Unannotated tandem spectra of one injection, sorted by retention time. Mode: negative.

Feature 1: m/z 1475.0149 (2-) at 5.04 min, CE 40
    m/z (Th)       Height
     214.071           55
     216.052           21
     224.802            8
     300.072           15
     318.083            9
     505.156            6
     523.167          100
     524.169           21
    1213.439           41
    1213.934           44
    1214.430           28
    1214.947            7
    1225.443            8
    1367.515            6
    1376.039            7
    1466.542           22
    1467.035           15
    1467.500            8
    1476.537           83
    1477.012           11
    2427.846           15
    2428.871           16

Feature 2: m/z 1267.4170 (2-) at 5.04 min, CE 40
    m/z (Th)       Height
     186.078            7
     214.070            8
     280.044           13
     296.010           15
     303.462            6
     419.132            6
     577.066           18
     578.062            9
     686.178            6
     811.327            6
     903.231            8
    1008.681            5
    1069.326           16
    1069.827          100
    1070.327           53
    1070.837           15
    1235.430           17
    1235.921           12
    1243.907           36
    1244.407           29
    1244.912           10
    1533.439           10

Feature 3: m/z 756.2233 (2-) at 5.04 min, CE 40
    m/z (Th)       Height
     109.642           10
     113.023           22
     135.381           11
     143.034           13
     217.915           31
     217.941          100
     221.067           38
     297.282           10
     379.280           11
     383.122           23
     484.140           14
     526.476           11
     544.166           21
     545.174           28
     565.171           42
     596.191           35
     646.198           90
     646.695           24
     707.227           13
     747.221           13
     756.231           47

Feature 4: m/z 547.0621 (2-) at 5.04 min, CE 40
    m/z (Th)       Height
      78.958          100
     128.034           10
     182.658            8
     218.099           44
     218.126           35
     369.690            7
     402.177            7
     498.443            7
     547.063           56
     780.997            8
     837.262            9
    1015.183            9

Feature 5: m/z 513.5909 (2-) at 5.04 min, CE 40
    m/z (Th)       Height
      78.958           43
      81.506            9
      96.968           14
     111.019           42
     134.046          100
     211.000           18
     217.084           35
     261.073           25
     267.703            9
     290.489            9
     303.436           13
     513.594           17
     565.588           11
     686.362           10
     695.310           13
     938.996           14

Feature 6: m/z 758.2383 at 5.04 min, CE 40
    m/z (Th)       Height
      78.958           32
     102.054           23
     122.080           21
     128.034          100
     146.045           44
     349.781           24
     475.246           23
     536.094           24
     599.669           24
     637.051           23
     695.214           28
     758.244           32

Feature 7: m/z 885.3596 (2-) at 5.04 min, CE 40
    m/z (Th)       Height
     128.034           14
     128.070            4
     164.504            3
     171.689            4
     189.087           10
     190.769            4
     218.787           35
     371.158            5
     681.777            5
     875.847           12
     876.345            5
     885.356          100
     957.571            5
     995.870            4

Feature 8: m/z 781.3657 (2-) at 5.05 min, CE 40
    m/z (Th)       Height
     218.275           43
     218.302          100
     251.152           15
     278.379           16
     771.890           18
     772.365           56
    1487.873           18

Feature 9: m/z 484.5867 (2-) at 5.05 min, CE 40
    m/z (Th)       Height
      75.413           15
      78.958           54
     114.927           16
     134.046          100
     180.034           34
     211.000           24
     218.252           25
     218.298           45
     224.789           30
     224.811           17
     319.113           15

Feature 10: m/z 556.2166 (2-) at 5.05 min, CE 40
    m/z (Th)       Height
      78.958           12
      96.008           10
     110.023           10
     114.903            8
     155.081           10
     159.621            9
     172.738            9
     203.355            8
     217.561          100
     217.587           19
     323.445            8
     358.104           35
     366.190           11
     411.741            9
     546.707           16
     547.218           23

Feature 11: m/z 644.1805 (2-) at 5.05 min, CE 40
    m/z (Th)       Height
      99.007           92
     110.046           36
     128.035           79
     223.374          100
     242.631           41
     358.920           41
    1035.653           52
    1215.423           42

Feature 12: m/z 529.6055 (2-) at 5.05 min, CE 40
    m/z (Th)       Height
      78.958           70
      96.968           17
     100.003          100
     100.039            6
     111.019           40
     133.039            3
     134.046           12
     144.029           88
     148.062           49
     174.979            4
     211.001           24
     293.100            5
     303.448            6
     324.051            4
     328.045            7
     342.063            4
     346.056           12
     609.159           14
     696.129            3
     803.155            4
     915.185           43
     916.189            6

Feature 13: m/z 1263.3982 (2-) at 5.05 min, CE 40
    m/z (Th)       Height
     186.076            2
     198.040            2
     208.978            3
     214.071           11
     216.051            4
     300.072            2
     303.447            2
     581.133            2
     653.156            2
    1213.443            3
    1214.440           14
    1214.928            5
    1215.427            2
    1223.399            3
    1240.389            7
    1240.891            6
    1241.378            4
    1245.392            3
    1245.886            3
    1254.399            3
    1254.890            2
    1263.401          100

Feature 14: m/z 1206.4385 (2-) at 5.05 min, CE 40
    m/z (Th)       Height
     214.072          100
     216.050           38
     221.272           43
     221.298           70
     301.598           24
     311.249           22
     321.358           22
     700.282           31
     723.791           24
     811.403           26
    1213.438           47
    1213.959           47
    2302.060           32

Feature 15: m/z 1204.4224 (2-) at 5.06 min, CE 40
    m/z (Th)       Height
     177.016            3
     186.077            2
     198.040            2
     214.071           16
     215.075            3
     216.050            4
     221.005            3
     280.043            8
     300.070            2
     303.439            3
     688.213            2
     696.038            2
    1110.390            3
    1110.872            2
    1194.921            6
    1204.421          100
    1213.452            3
    1214.443            4
    1214.945            3
    1591.246            2
    1643.540            2
    2299.605            2

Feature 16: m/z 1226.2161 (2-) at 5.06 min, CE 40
    m/z (Th)       Height
     177.016           18
     186.076           15
     198.040           15
     214.071          100
     215.074           21
     216.051           25
     221.006           26
     280.043           80
     281.047           20
     300.072           15
     306.471           17
     449.177           14
     688.218           35
     689.221           30
     690.222           14
     887.266           14
     888.272           14
    1081.367           12
    1131.897           26
    1132.390           38
    1216.436           23
    1216.928           41

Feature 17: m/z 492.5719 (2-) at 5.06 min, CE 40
    m/z (Th)       Height
      76.657           19
      78.958          100
      82.900           18
      88.039           24
      95.860           19
      96.968           32
     111.019           80
     134.047           18
     204.052           85
     218.232           63
     218.270           28
     267.233           57
     295.264           55
     332.367           23
     336.096           65
     446.097           54
     469.010           20
     492.572           40
     528.475           20

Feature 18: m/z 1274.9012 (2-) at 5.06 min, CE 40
    m/z (Th)       Height
     214.071           15
     280.044            6
     303.460           10
     375.419            5
     615.824            5
    1077.302            6
    1225.938            9
    1251.388           17
    1251.888           10
    1252.395            9
    1274.887          100
    2301.839            6

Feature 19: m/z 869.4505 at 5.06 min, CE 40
    m/z (Th)       Height
      71.957           31
      88.039           48
     173.923           29
     176.916           32
     295.346           33
     347.106           35
     409.945           31
     825.427          100
     869.458           58

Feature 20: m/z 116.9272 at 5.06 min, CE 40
    m/z (Th)       Height
      73.028            2
      99.925           17
     100.925            1
     116.928          100

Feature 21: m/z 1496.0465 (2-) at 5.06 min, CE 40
    m/z (Th)       Height
     214.071           20
     215.075            1
     216.050            8
     234.061            2
     258.062            2
     300.072            6
     318.082            3
     336.093            1
     374.116            1
    1171.430            1
    1192.437            3
    1192.930            3
    1213.439            3
    1291.947            1
    1396.521            2
    1397.020            3
    1402.508            1
    1487.040            8
    1487.541           10
    1488.039            6
    1496.048          100
    1778.640            1

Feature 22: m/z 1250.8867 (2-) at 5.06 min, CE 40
    m/z (Th)       Height
     171.969            4
     213.980            4
     214.070            6
     225.980            5
     267.992            3
     280.043            6
     303.439            3
     311.981            4
     503.096            4
     695.787            3
     720.160            6
    1077.307            8
    1077.817            7
    1157.343            8
    1157.835            8
    1213.918            6
    1232.906            7
    1233.412            3
    1241.861            3
    1242.394            4
    1243.417            3
    1250.886          100

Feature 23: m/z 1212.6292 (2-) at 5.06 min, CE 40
    m/z (Th)       Height
     186.076            7
     198.040           15
     214.071          100
     216.050           26
     258.061            8
     300.072           18
     303.347            9
     318.082            6
    1020.369            5
    1113.916           14
    1119.897            8
    1176.440            6
    1204.437           17
    1204.921            5
    1214.256            5
    1214.459            5

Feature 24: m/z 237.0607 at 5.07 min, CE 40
    m/z (Th)       Height
      78.042           32
     104.994           49
     132.991           57
     152.996          100
     173.002           47
     179.034           38

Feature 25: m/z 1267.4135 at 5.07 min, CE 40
    m/z (Th)       Height
     100.039           50
     108.019           40
     115.002           86
     127.039          100
     128.034           38
     134.074           37
     280.042           40
    1069.835           74
    1070.337           87

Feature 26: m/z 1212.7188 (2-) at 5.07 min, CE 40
    m/z (Th)       Height
     186.076            8
     198.040           15
     214.071          100
     216.051           29
     258.061            8
     300.072           18
     303.345           10
     318.082            7
    1020.374            6
    1113.917           16
    1119.896            8
    1176.436            6
    1204.433           16
    1204.922            7
    1214.457            6

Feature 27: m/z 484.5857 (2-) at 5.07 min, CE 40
    m/z (Th)       Height
      78.958           31
      84.217           13
      85.154           14
      94.549           13
     134.046           74
     135.240           13
     164.492           12
     180.034           27
     218.523           27
     218.549          100
     595.059           14
     627.019           13

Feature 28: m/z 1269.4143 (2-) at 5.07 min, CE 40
    m/z (Th)       Height
     186.076           44
     198.040           11
     214.071           15
     219.891           23
     280.044          100
     543.084           25
     561.095           12
     887.272           27
     898.260           12
     909.250           20
    1072.334           81
    1072.833           72
    1073.341           32
    1213.435           31
    1213.935           31
    1235.421           34
    1235.923           26
    1236.417           12
    1246.915           15
    1251.386           17
    1251.891           15
    2307.743           19

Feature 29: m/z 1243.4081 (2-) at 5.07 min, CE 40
    m/z (Th)       Height
     186.076            5
     198.041            5
     214.071           19
     217.729           16
     217.757           13
     280.042           16
     296.012            7
     577.061            7
     688.219            8
     887.265            8
    1069.330           41
    1069.831           25
    1070.327           12
    1204.954           14
    1205.445           10
    1213.438            5
    1213.947            7
    1224.448           18
    1224.933           80
    1225.426           45
    1225.942            9
    1243.418          100

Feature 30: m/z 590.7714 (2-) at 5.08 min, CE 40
    m/z (Th)       Height
      88.039           41
      88.192           17
     104.987           17
     113.034          100
     127.050           24
     148.705           18
     196.050           16
     201.099           22
     225.974           23
     264.108           23
     303.437           48
     378.416           18
     391.786           19
     458.702           23
     480.714           23
     559.755           24
     581.767           64
     582.266           23
     590.777           79
     605.316           28
     696.067           30
     739.355           23

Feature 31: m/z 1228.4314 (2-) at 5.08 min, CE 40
    m/z (Th)       Height
     186.075            2
     198.039            4
     214.051            2
     214.071           25
     215.074            3
     216.050            6
     217.949            4
     217.975            9
     258.060            2
     300.071            3
     306.974            2
     318.081            2
    1128.402            4
    1134.396            2
    1212.417            5
    1212.938            6
    1213.414            4
    1213.920            4
    1214.431            5
    1218.918            5
    1219.418            3
    1228.427          100

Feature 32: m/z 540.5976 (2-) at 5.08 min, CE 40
    m/z (Th)       Height
      77.571           11
      78.958           66
     100.003           79
     111.019           23
     144.029           69
     148.062          100
     211.001           13
     223.599           10
     303.431           18
     303.462           18
     489.475           13
     609.173           12
     626.682           12
     695.967           18
     937.175           27
     971.810           13

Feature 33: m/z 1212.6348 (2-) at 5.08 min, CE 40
    m/z (Th)       Height
     186.076            8
     198.040           16
     214.071          100
     216.050           27
     258.062            8
     300.072           18
     303.346           10
     318.082            6
    1020.370            6
    1113.916           17
    1119.898           10
    1176.439            7
    1204.436           19
    1214.453            7

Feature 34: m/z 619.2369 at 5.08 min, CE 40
    m/z (Th)       Height
      78.958           14
      79.067            7
     102.055           17
     128.034          100
     146.045           27
     232.110            7
     257.079            8
     275.088            8
     289.272            6
     619.236           48

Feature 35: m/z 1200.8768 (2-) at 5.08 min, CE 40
    m/z (Th)       Height
     303.441          100
     308.423           95
     679.570           95
     694.921           76
    1026.275           82

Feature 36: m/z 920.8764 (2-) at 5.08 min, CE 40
    m/z (Th)       Height
     127.050           16
     128.034           68
     129.066           17
     143.081           14
     156.113           13
     171.077           20
     184.060           13
     189.087           16
     202.071           36
     216.134           19
     238.119           36
     260.125           28
     282.109           49
     300.120           16
     371.156           63
     389.167           25
     405.150           17
     548.209           44
     660.273           80
     661.275           18
     902.365           28
     920.865          100

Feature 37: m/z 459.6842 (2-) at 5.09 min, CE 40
    m/z (Th)       Height
      66.794            6
      78.958           19
      87.815            7
      88.039           10
      96.146            7
     100.039           16
     124.040            8
     128.034            9
     202.310            7
     218.693           17
     218.719           41
     349.201            7
     459.683          100
     535.813            8

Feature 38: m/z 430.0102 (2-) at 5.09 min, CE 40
    m/z (Th)       Height
      78.958          100
      95.479            4
     118.685            4
     134.046            9
     169.449            4
     176.057            8
     204.052           29
     217.650           28
     217.676           32
     236.078           11
     286.574            5
     303.456            5
     311.459            6
     356.527            5
     382.553            9

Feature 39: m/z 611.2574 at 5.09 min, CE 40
    m/z (Th)       Height
      78.958           25
     108.105           12
     110.072           20
     127.050           13
     154.061           41
     241.860           11
     340.748           12
     611.258          100

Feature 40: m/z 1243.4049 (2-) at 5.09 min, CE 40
    m/z (Th)       Height
     177.016            6
     214.071           24
     216.051            7
     224.795            7
     258.061            6
     280.045           12
     296.009            7
     577.058            8
     688.218            9
     887.270            8
    1069.326           49
    1069.827           25
    1070.338           11
    1204.939           16
    1205.430           18
    1213.923            7
    1214.429            9
    1224.424           14
    1224.932           92
    1225.422           56
    1225.951           11
    1243.404          100

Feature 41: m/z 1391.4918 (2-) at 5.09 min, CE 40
    m/z (Th)       Height
     214.071           17
     216.051            6
     218.957            8
     300.074            4
    1213.442          100
    1213.944           99
    1214.427           33
    1214.920            6

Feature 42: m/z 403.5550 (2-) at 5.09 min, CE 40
    m/z (Th)       Height
      78.958          100
      96.968            7
     134.046           35
     158.924            8
     211.001            4
     267.233            8
     336.029            5
     339.079            4
     382.550            5
     403.555           13
     728.157            6

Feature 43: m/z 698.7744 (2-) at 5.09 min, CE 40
    m/z (Th)       Height
     100.039            8
     101.023            2
     112.039            2
     126.055            1
     127.050            2
     128.034            4
     138.055            1
     142.049            2
     154.049            2
     184.060            2
     202.070            2
     219.239            5
     238.119            1
     260.124            1
     274.092            2
     282.108            2
     371.157            2
     477.171            2
     689.769            3
     690.276            1
     698.773          100
     883.333            1

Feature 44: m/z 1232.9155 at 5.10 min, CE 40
    m/z (Th)       Height
      85.028          100
      97.028           19
      99.044           23
     100.039           55
     109.028           37
     112.039           16
     113.023           30
     115.002           40
     126.055           22
     127.039           78
     128.034           18
     142.049           29
     154.049           31
     198.007           15
     210.007           29
     214.072           66
     252.019           24
     253.998           18
     296.011           56
    1058.841           14
    1088.845           18
    1232.910           62

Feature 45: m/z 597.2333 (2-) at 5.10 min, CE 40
    m/z (Th)       Height
      88.039            5
      89.023           13
     100.039            7
     127.049            2
     128.034            5
     129.066            3
     169.505            2
     202.071            2
     218.591           19
     256.083            2
     274.093            2
     282.110            3
     343.172            2
     371.158            3
     477.171            3
     588.239            3
     597.234          100
     632.809            2
     653.209            2
     680.251            4
     716.370            2
     793.184            2

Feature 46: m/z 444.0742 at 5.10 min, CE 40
    m/z (Th)       Height
      72.909            8
      78.958           13
     198.038           19
     226.034          100
     244.044           41
     310.268            8
     376.088           87
     407.342            9
     444.076            8

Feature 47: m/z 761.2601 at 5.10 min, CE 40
    m/z (Th)       Height
     183.918           28
     224.803           41
     531.424           29
     761.268          100

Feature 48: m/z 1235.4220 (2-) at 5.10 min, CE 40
    m/z (Th)       Height
     177.016            2
     186.077            1
     214.071            5
     216.050            2
     218.160            3
     221.006            2
     280.043           13
     449.180            1
     543.083            3
     561.095            2
     670.205            2
     688.218            4
     887.265            2
    1061.341            2
    1061.842            1
    1091.358            3
    1091.850            2
    1141.883            4
    1142.377            3
    1142.880            1
    1226.414            2
    1235.421          100

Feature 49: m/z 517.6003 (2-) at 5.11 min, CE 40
    m/z (Th)       Height
      74.562           11
      78.958           89
      96.969           37
      99.185           11
     104.623           12
     110.034           82
     111.019           92
     116.070           17
     128.034           27
     134.046           48
     160.025           25
     199.907           11
     211.001           28
     218.779          100
     346.056           14
     438.074           35
     451.063           82
     594.028           12
     686.194           11
     741.027           13

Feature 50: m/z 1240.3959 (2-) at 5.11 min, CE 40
    m/z (Th)       Height
     171.969            3
     184.953            3
     198.039            2
     212.972            2
     213.980            4
     214.071            6
     216.049            2
     224.789            2
     224.810            2
     225.979            4
     282.008            2
     299.980            3
     503.094            3
     658.149            2
     720.157            5
     875.225            2
    1146.352            3
    1146.841            2
    1203.389            2
    1230.901            2
    1231.384            3
    1240.390          100

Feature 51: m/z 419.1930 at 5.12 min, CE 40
    m/z (Th)       Height
      78.958           69
      88.039           27
     119.049           11
     134.046           17
     180.066           24
     218.838           79
     224.759            8
     226.807            9
     237.136           19
     238.120            9
     242.267            8
     283.227           11
     303.011            9
     348.771           10
     419.198          100

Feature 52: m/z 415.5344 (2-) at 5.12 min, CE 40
    m/z (Th)       Height
      65.632            5
      71.355            5
      78.958          100
     218.640           41
     290.719            5

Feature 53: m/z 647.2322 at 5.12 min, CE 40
    m/z (Th)       Height
     102.055           13
     128.034          100
     138.096           10
     146.045           23
     200.931           10
     219.038           76
     257.080           11
     470.264           10
     629.225           12
     647.233           42

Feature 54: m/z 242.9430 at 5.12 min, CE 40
    m/z (Th)       Height
     118.965           17
     128.996           11
     146.960           75
     174.955          100
     199.001            4
     206.990            3

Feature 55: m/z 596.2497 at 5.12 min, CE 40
    m/z (Th)       Height
      78.958           38
      99.119           13
     127.051           12
     127.087           14
     145.061           19
     218.953          100
     388.208           15
     578.235           15
     596.249           91

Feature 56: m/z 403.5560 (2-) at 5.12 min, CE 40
    m/z (Th)       Height
      78.958          100
      96.968            7
     134.046           35
     158.924           10
     211.001            4
     272.956            3
     336.028            6
     339.077            4
     382.550            6
     403.555           13
     728.154            8

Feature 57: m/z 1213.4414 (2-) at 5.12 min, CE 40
    m/z (Th)       Height
     186.076            1
     198.040            3
     214.071           18
     215.074            1
     216.051            5
     258.062            2
     300.072            3
     303.346            1
     303.470            1
     318.083            1
    1020.371            1
    1113.919            2
    1114.416            2
    1114.905            1
    1119.895            1
    1120.390            1
    1176.446            1
    1176.931            1
    1204.440            2
    1204.933            2
    1205.430            1
    1213.428          100

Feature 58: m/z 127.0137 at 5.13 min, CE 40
    m/z (Th)       Height
      83.049            4
      86.024            4
     100.039            5
     111.844            4
     124.154            4
     127.013          100

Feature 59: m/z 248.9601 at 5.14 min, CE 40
    m/z (Th)       Height
      62.952            4
     101.019            8
     112.984          100
     116.994            5
     118.994            6
     144.990            5
     145.009            7
     164.996            6
     180.991            4
     185.022            7
     218.837           26
     218.863            5
     228.991            5

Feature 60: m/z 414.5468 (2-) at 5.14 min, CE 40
    m/z (Th)       Height
      78.958          100
      80.442            3
     133.157            4
     134.046            5
     160.501            4
     192.813            4
     217.540           50
     217.566            8
     265.232            5
     288.008            4
     299.099            5
     303.458            6
     367.963            4
     401.261            4
     616.224            4
     750.135            5

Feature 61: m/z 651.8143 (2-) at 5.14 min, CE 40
    m/z (Th)       Height
      96.008           17
      98.024            6
     111.019            9
     113.034           13
     114.018           20
     128.034           14
     131.045            9
     220.446           28
     514.206            8
     546.702            7
     603.286            7
     611.793            8
     612.289            9
     620.799           13
     621.305            6
     629.802           14
     633.253           10
     634.306            9
     642.807           54
     643.312           22
     651.816          100
     709.380            7

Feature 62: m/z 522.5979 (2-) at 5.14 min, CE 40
    m/z (Th)       Height
      78.958          100
      96.968           21
     100.003           31
     111.018           45
     118.049           45
     128.034           80
     134.046           30
     144.029           28
     182.714           15
     185.652           15
     264.050           19
     267.232           23
     303.453           23
     463.066           24
     504.211           17
     694.203           25
     901.167           23

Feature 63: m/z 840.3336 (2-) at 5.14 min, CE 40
    m/z (Th)       Height
     127.049            3
     128.034           24
     129.103            2
     145.097            2
     189.086            3
     202.069            4
     218.690            6
     218.716           15
     227.140            2
     234.727            2
     299.076            3
     303.634            2
     395.097            3
     660.267            3
     831.324            3
     840.323          100
    1083.097            3

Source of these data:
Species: Edwardsiella tarda
Instrument: Agilent 6470A
Medium: M9 minimal medium
Strain: ATCC 15947
Treatment: exogenous L-arginine
Time: 5 h
Material: Bacterial cells
Sample: sample source: Wild-type
Data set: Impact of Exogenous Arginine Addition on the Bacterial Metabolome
